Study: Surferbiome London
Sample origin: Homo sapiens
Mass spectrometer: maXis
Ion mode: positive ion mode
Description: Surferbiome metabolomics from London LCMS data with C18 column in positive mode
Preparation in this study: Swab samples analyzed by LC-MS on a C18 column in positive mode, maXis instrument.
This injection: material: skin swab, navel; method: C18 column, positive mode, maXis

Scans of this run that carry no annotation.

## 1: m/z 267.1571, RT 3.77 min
85.0991:25
99.0439:27
105.0312:34
107.0886:28
135.0661:20
136.0868:37
139.0760:38
173.1386:30
191.1070:29
197.0247:23
205.1227:34
207.0604:32
221.1601:22
223.1482:33
225.1064:23
226.9923:28
227.0552:26
234.0637:28
239.2347:22
249.1696:35
258.0831:38
267.1570:100

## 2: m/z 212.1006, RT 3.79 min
89.8789:4
95.0549:4
105.0345:34
106.0392:3
107.0412:3
123.0448:4
124.0448:3
126.0766:3
149.0614:100
150.0639:11
153.0911:3
170.0552:3
196.1326:3

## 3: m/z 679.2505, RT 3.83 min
95.0879:4
149.0986:4
218.1049:4
225.1628:4
317.1429:4
336.9925:4
337.1046:49
338.1065:13
339.1132:7
341.2242:3
356.0778:4
363.1815:4
364.6551:4
364.9550:3
365.1363:100
365.2071:7
366.1396:26
366.1877:5
367.1501:6
391.0859:4
425.0343:4
571.4812:4

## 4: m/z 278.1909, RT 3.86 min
105.0708:26
117.0703:24
121.1111:21
121.1461:26
131.0828:27
155.0868:22
195.0429:32
207.0430:22
218.1131:20
219.1087:21
224.1289:22
233.0427:23
233.1343:20
241.0458:24
257.0460:29
259.1633:20
261.0002:23
261.0356:23
261.1095:23
267.0565:22
273.9944:21
278.1918:100

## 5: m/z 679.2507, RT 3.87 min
243.0994:3
337.1063:48
338.1109:13
365.1374:100
366.1403:20

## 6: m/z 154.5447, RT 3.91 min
95.0530:26
95.0899:39
99.0953:55
100.9901:35
105.0320:43
108.0431:32
109.0684:49
113.0718:44
113.9634:49
127.1123:100
152.9879:55

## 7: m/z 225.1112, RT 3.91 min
105.0342:36
119.0505:40
123.0815:36
127.1190:54
133.1031:37
139.0806:58
140.9954:34
149.1399:46
161.1286:36
163.1130:45
166.1969:50
179.0604:53
183.1077:47
185.0874:50
191.1427:38
191.1976:46
192.1471:47
205.0856:36
206.2116:34
209.1533:85
213.9939:36
225.1127:100

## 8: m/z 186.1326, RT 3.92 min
75.0242:29
85.0514:28
100.9902:31
102.0899:23
105.0353:24
106.0400:24
121.1025:23
126.0567:27
127.0943:26
131.0829:24
139.1135:40
141.0923:24
145.1027:25
146.1113:25
163.1150:73
167.0849:26
167.1083:24
168.1106:21
169.0977:25
171.1382:21
181.1295:32
186.1322:100

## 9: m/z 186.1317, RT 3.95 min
75.9275:26
94.0712:26
103.0604:27
116.0592:22
123.1015:36
126.9713:30
127.0430:29
127.0953:16
134.0907:22
142.1001:18
142.1214:21
143.9974:23
145.1077:35
147.1079:30
153.0152:23
163.1167:100
165.0893:22
167.1055:29
169.0927:26
171.0967:30
181.1228:16
186.1335:72

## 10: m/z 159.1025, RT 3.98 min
96.0208:42
97.0632:100
113.9657:34
141.0976:55
142.0621:51
159.1004:77

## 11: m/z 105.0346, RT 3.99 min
90.5209:14
98.6703:21
103.5208:22
105.0345:100

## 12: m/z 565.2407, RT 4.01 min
82.9453:32
248.1464:32
249.0428:28
249.1495:30
251.1312:74
251.2814:26
324.9754:36
329.1275:31
335.7748:29
337.0217:26
337.1035:100
338.1085:33
354.0888:44
354.2047:25
365.1375:32
373.0695:32
376.1706:26
398.1544:30
414.0936:28
437.1145:30
451.9592:31
505.2556:26

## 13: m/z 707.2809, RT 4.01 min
123.0792:21
127.0764:23
160.9999:24
164.0791:25
169.1363:23
263.1532:19
267.0500:21
283.0176:19
295.0652:24
337.1076:20
359.9369:22
361.0276:20
365.1372:100
365.9393:22
366.1375:35
367.1806:21
373.0810:19
381.2266:19
390.1273:20
408.0582:27
409.0539:31
474.1023:19

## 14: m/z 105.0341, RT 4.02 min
90.0206:34
93.0291:23
105.0341:100

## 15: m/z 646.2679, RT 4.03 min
77.0244:16
149.0616:65
150.0663:38
175.1113:17
231.1292:19
241.1295:18
242.9201:16
287.0420:17
289.0561:20
295.0725:18
313.6837:19
315.1236:64
315.1756:18
316.1331:27
331.1580:16
332.1464:16
333.1596:15
337.1047:100
337.1500:16
414.0862:16
508.3219:16
610.3181:18

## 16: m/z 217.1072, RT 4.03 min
87.0467:41
101.0642:25
105.0337:100
114.0909:32
124.9900:26
138.9917:34
157.1193:24
159.1115:24
160.9929:41
170.9641:27
179.0065:31
181.0452:38
183.1006:53
183.1537:20
195.0490:80
196.0523:36
197.0081:33
204.0538:34
209.0907:34
215.0249:36
215.0715:26
217.1058:95

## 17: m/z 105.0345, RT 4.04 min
90.0197:26
94.0770:10
105.0342:100

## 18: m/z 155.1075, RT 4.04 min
96.1066:25
97.0619:44
105.0343:100
109.1030:50
128.8690:38
131.0399:37
133.9780:12
136.0453:32
136.0708:12
139.0762:29
145.0250:37
155.1109:74

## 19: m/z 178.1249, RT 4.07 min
91.0551:49
105.0373:15
108.9916:19
119.0504:72
126.9242:11
128.9478:18
133.0636:42
137.0788:47
142.0995:42
147.0450:48
159.0838:35
178.1246:100

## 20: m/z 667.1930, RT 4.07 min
111.0852:50
127.1527:33
146.1040:40
149.0599:58
158.0975:34
251.1524:41
279.1917:37
330.9696:35
337.1128:100
337.1534:36
338.1203:55
350.1575:37
351.1737:40
353.0791:90
354.0819:52
356.0931:40
372.0799:35
421.1992:35
448.9978:35
469.1683:35
509.1689:35
569.6916:48

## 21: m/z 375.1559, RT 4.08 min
99.9859:27
105.0353:30
147.1198:23
149.0606:100
150.0636:22
165.1147:25
188.0743:28
205.1142:28
233.0872:62
241.1448:24
242.0841:25
243.9776:23
262.1161:25
296.1352:33
301.0265:25
305.1830:29
315.1815:35
318.0466:36
339.0211:23
339.1639:31
354.2126:26
373.2151:27

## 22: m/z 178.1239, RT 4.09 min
78.0642:2
105.0345:27
112.9979:21
117.9514:21
119.0513:23
120.0505:17
133.1073:13
144.1119:18
148.0497:35
178.1239:100

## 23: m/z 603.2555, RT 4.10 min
151.0739:46
160.9906:41
181.0532:54
261.1060:43
285.0583:47
316.0647:57
336.0450:45
337.1059:83
337.1500:49
338.1070:45
365.1369:100
372.0802:68
378.0898:42
391.0548:44
398.0202:48
407.9083:41
408.0528:48
409.0518:64
447.1845:53
448.9897:48
477.2550:44
524.2977:42

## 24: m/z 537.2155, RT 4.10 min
89.0631:19
90.8637:22
160.9938:38
179.0766:24
197.0472:18
225.1062:20
233.0826:18
264.3029:26
285.0617:19
291.1044:19
311.1995:18
313.0151:20
337.1047:100
337.1537:27
338.1078:38
345.9966:20
348.0852:28
349.1096:20
365.1430:19
402.9850:19
416.0545:18
435.0852:20

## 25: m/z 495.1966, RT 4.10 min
97.9923:14
100.9903:17
149.0576:12
160.9957:10
197.0026:12
227.0583:10
233.0807:11
243.0937:11
249.0424:14
254.0751:11
261.1131:10
267.0537:11
307.1624:13
308.9976:13
311.1855:11
328.0291:12
337.1046:100
338.1049:15
407.0576:17
429.0690:11
459.1345:12
491.1075:12

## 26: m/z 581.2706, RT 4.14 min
148.1195:29
233.0815:92
234.0878:28
263.1338:32
265.1373:41
267.0955:28
267.1601:42
268.1609:70
281.0013:31
295.2018:34
299.0291:41
301.9340:29
337.1059:100
338.1613:37
339.1078:33
366.1431:31
371.1483:28
390.0998:27
405.1180:28
475.0290:31
517.3196:29
563.0820:35

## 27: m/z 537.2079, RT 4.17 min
115.9649:18
163.1181:23
223.1014:27
225.0527:21
226.1335:21
233.0824:24
239.0625:19
261.0134:20
267.1120:24
318.2097:20
337.1039:100
338.1091:40
339.1200:21
362.9757:25
366.1463:20
377.0736:19
408.0404:32
437.1606:25
459.0745:18
499.1681:22
501.1803:18
503.2785:18

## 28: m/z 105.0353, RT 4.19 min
104.0678:22
105.0355:100
105.0729:41

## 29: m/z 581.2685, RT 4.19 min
152.9242:48
203.1178:73
218.0759:44
233.0752:69
234.0822:44
265.1428:91
265.1794:46
266.1431:45
267.1188:49
267.1589:100
267.1911:56
268.1552:56
309.1794:44
311.2101:49
337.1092:83
338.0952:78
351.1890:58
378.0706:45
407.0657:49
421.1547:58
446.1091:56
493.0964:52

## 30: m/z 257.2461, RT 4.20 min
83.0921:53
89.0631:47
100.1212:65
105.0335:98
107.0867:56
111.0916:47
125.0990:54
127.1103:50
133.0500:55
135.1193:58
139.0761:61
163.0780:100
163.1132:59
190.0507:50
205.0404:45
214.8704:46
215.0307:57
217.0497:61
233.0583:48
233.1524:59
240.1336:45
241.1265:48

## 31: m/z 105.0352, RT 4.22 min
90.0189:27
105.0357:100

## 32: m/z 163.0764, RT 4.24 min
85.0624:11
105.0352:31
105.9827:19
120.0591:12
137.0556:18
139.9776:9
163.0769:100

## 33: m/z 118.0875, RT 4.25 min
76.0297:15
101.0222:13
118.0864:100

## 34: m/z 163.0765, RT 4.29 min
83.0503:20
105.0347:59
106.0359:11
130.0449:19
139.9776:4
163.0780:100

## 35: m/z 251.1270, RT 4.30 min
101.0601:38
105.0393:33
137.0764:44
147.0836:36
169.1235:35
175.0769:26
175.1269:19
195.1096:23
205.0515:33
206.1261:39
210.1122:31
235.1354:22
247.0768:25
251.1283:100

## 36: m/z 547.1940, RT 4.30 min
233.0791:10
337.1060:100
337.1691:4
338.1089:17

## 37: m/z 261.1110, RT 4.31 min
90.0525:3
125.0987:7
147.0594:7
147.1148:10
166.0892:7
183.1372:10
196.2496:1
199.1144:9
207.1263:10
209.1537:8
220.0822:7
227.1622:9
237.0870:8
243.1583:2
243.1926:7
261.1088:100

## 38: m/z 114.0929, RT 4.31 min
76.4896:8
96.8033:3
97.0636:6
102.2666:4
102.5181:12
114.0924:100

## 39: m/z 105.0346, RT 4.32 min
79.0172:20
80.3017:22
105.0346:100

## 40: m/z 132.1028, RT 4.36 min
86.0981:100
95.9349:25
103.9520:21
113.9655:23
117.0504:25
122.0207:36
132.1043:88

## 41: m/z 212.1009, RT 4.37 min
81.9129:3
99.0477:5
105.0334:42
106.0368:4
111.0473:3
123.0461:3
123.0681:3
137.1019:4
147.9986:4
149.0611:100
149.0894:6
150.0630:12
152.1162:3
156.0022:3
166.1634:4
171.1104:3
175.1214:4
178.9988:4

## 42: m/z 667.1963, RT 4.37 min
126.0610:26
141.0968:34
144.0710:23
177.0867:24
245.1088:24
287.9716:25
300.6917:27
337.1081:24
351.2142:24
353.0802:100
354.0754:23
354.1148:31
355.1705:25
400.7963:24
421.1170:26
436.9107:26
525.2028:23
530.7983:29
595.1053:27
603.2850:26
614.0350:25
652.3773:30

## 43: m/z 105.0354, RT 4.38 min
81.0194:26
97.9902:18
105.0354:100

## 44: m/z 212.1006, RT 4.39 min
89.0611:4
91.0740:3
102.8585:3
103.9339:4
105.0344:46
106.0395:8
109.1036:4
135.0798:4
135.1214:4
149.0609:100
150.0655:17
151.1249:4
153.0912:4
167.1155:3
173.0652:6
175.2031:4
179.0604:4
194.1638:4
195.1280:9

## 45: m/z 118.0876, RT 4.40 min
101.3181:4
118.0877:100

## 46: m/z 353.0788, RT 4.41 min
99.0895:57
163.0421:54
185.1228:48
197.0444:51
223.0949:53
235.1447:43
250.0952:56
266.7939:61
267.0635:49
273.1926:39
283.0238:57
293.1736:41
293.2144:43
295.1681:47
301.1336:71
310.9575:52
327.9894:58
329.0703:62
336.2271:38
351.1255:66
351.1516:50
351.2157:100

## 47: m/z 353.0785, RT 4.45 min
87.0429:46
220.0147:37
223.1067:21
234.1041:43
258.2525:4
279.7235:25
285.0952:10
288.9513:48
301.0818:4
305.0546:17
305.9615:42
307.1274:32
308.9871:34
321.0922:37
329.1893:34
331.2142:46
333.2176:32
351.2218:100
353.0829:51

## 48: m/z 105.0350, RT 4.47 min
81.0142:34
105.0349:100

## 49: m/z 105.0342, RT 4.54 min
79.9867:3
81.0194:42
90.0223:39
95.0530:28
105.0352:100

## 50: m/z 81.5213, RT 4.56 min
79.0201:100

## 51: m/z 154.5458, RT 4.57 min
86.0312:24
95.0820:12
99.0398:35
100.9182:38
101.0580:45
108.0513:29
109.1015:100
113.9612:32
119.0830:21
120.0459:35
137.0204:26
137.0974:41
138.0906:48
152.0451:36

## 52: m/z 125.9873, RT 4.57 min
84.9587:100
88.0248:41

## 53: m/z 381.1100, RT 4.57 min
105.0351:86
151.1126:72
174.9610:100
181.0823:75
184.0206:69
196.1270:47
218.2310:46
234.0877:67
249.0647:89
293.0437:60
306.1139:75
311.1823:56
313.2044:58
331.2115:56
331.2405:57
332.0478:47
332.9793:52
341.0184:84
342.0618:94
345.1570:58
350.9908:51
367.2599:52

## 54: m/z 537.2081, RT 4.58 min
192.0698:31
199.0722:38
200.8403:27
221.0807:33
223.0971:33
225.1134:26
268.9961:26
275.0087:29
298.1222:33
309.0669:33
319.0999:27
329.1238:27
337.1052:100
338.1067:43
345.1201:27
354.1709:33
365.1290:37
371.0831:40
421.1048:34
465.1076:28
500.1210:27
504.0140:30

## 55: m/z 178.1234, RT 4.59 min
91.0531:23
94.9174:27
105.9376:3
119.0505:23
120.9406:24
152.0354:16
159.1087:28
178.1221:100

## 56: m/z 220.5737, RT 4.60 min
117.1086:47
119.0505:53
153.9902:36
160.9898:5
163.0470:10
163.1104:40
164.0740:31
164.1148:37
165.0916:100
165.9919:71
173.0129:37
187.9978:54
188.2160:9
197.0118:56
197.0497:57
199.0050:25
202.0536:36
211.9834:31
218.0726:33

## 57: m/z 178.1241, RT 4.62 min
78.0764:20
105.0332:35
121.9637:26
139.0290:24
149.0646:23
159.0102:27
159.1238:23
178.1212:100

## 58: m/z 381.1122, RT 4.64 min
88.0473:48
95.0880:38
142.0929:35
175.1060:28
181.0880:26
195.1237:42
221.9917:37
227.1661:27
229.9580:31
239.0596:38
243.0564:28
257.1005:46
261.1645:49
267.0504:53
272.0733:58
303.0477:51
325.1945:34
327.0181:35
353.8200:31
361.0395:38
363.1161:41
381.1154:100

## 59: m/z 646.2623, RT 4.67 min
133.0958:14
149.0597:58
150.0658:27
188.1262:14
189.1090:14
197.1141:14
217.0759:14
246.0874:13
253.0779:16
281.1383:12
315.1234:65
315.2134:13
316.1388:29
322.1438:15
332.1512:30
337.1068:100
337.1624:12
410.4454:12
434.3266:13
445.2234:12
463.2582:15
557.0236:13

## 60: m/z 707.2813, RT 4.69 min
95.0898:16
164.0969:19
230.1114:18
259.1697:17
318.1136:15
338.1084:20
338.1649:14
365.1377:100
366.1393:22
366.1712:15
367.1449:17
376.9498:15
379.0251:15
397.0524:17
409.0445:22
411.0733:17
463.0266:15
465.0777:17
506.9907:19
554.1178:18
589.0159:19
627.0686:17

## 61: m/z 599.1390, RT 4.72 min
123.0815:43
149.0574:46
150.0639:36
160.9911:84
179.0039:39
268.0647:50
286.1801:38
337.1020:43
341.1505:38
358.0840:43
365.1345:35
383.9408:41
397.9801:38
399.0516:53
407.0567:100
407.7553:49
408.0605:45
410.0590:38
423.1596:40
428.0809:36
578.2639:40
597.2902:40

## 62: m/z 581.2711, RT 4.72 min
77.9956:23
207.1433:18
241.1416:19
249.1465:17
265.1390:24
266.1499:19
267.1591:100
268.1697:25
269.1757:19
314.1130:21
334.9850:25
337.1035:65
338.1083:28
369.9891:18
371.0912:21
372.0031:19
373.1120:18
407.9159:18
411.0696:19
436.0847:21
515.0167:19
555.2653:18

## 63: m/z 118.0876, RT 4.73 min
99.6046:12
118.0868:100
